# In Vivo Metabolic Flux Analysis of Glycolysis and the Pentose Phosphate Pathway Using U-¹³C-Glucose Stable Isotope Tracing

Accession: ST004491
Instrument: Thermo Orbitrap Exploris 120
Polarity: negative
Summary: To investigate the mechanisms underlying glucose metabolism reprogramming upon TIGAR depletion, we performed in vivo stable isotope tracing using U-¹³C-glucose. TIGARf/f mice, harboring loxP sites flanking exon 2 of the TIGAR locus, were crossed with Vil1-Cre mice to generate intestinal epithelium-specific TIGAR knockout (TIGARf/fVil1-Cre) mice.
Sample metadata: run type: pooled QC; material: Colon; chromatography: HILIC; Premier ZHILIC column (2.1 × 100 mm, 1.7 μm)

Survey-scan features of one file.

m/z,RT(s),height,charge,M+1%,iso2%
112.9856,36,1.1e6,-,-,-
109.0295,36,2.8e5,-,-,-
213.9637,36,1.3e5,-,-,-
119.0237,37,2.3e5,-,-,-
144.0315,37,2.3e5,-,-,-
95.0250,37,1.9e5,-,-,-
530.3027,37,5.4e5,-,-,-
209.9900,37,1.2e5,-,-,-
285.1260,37,1.2e5,-,-,-
636.3492,38,4.2e5,1,29,-
125.0357,38,2.7e5,-,-,-
112.0153,38,1.5e5,-,-,-
309.1726,39,1.4e5,-,-,-
583.3373,39,1.3e5,-,-,-
116.9285,40,9.9e5,-,-,-
93.0206,40,9.4e5,-,-,-
239.0596,40,1.7e5,-,-,-
222.0282,40,1.6e5,-,-,-
241.0830,40,1.2e6,1,12,-
277.0596,41,2.5e5,-,-,-
207.0121,41,1.4e5,-,-,-
692.3167,42,1.8e5,1,39,-
99.0087,42,1.4e5,-,-,-
239.0309,42,5.8e5,1,12,-
247.0281,42,4.2e5,-,-,-
491.2391,42,2.1e5,-,-,-
720.3482,42,1.9e5,1,48,-
173.0091,42,1.8e5,-,-,-
718.3312,42,1.8e5,1,56,-
676.3208,42,1.5e5,-,-,-
145.0268,43,2.9e5,-,-,-
160.0376,43,2.5e5,-,-,-
80.0016,43,2.4e5,-,-,-
161.0217,43,2.2e5,-,-,-
96.0203,43,2.1e5,-,-,-
171.1026,43,3.3e5,-,-,-
302.0266,43,2.2e5,-,-,-
164.8999,43,1.3e5,-,-,-
162.9029,44,2.2e5,-,-,-
173.9866,44,1.9e5,-,-,-
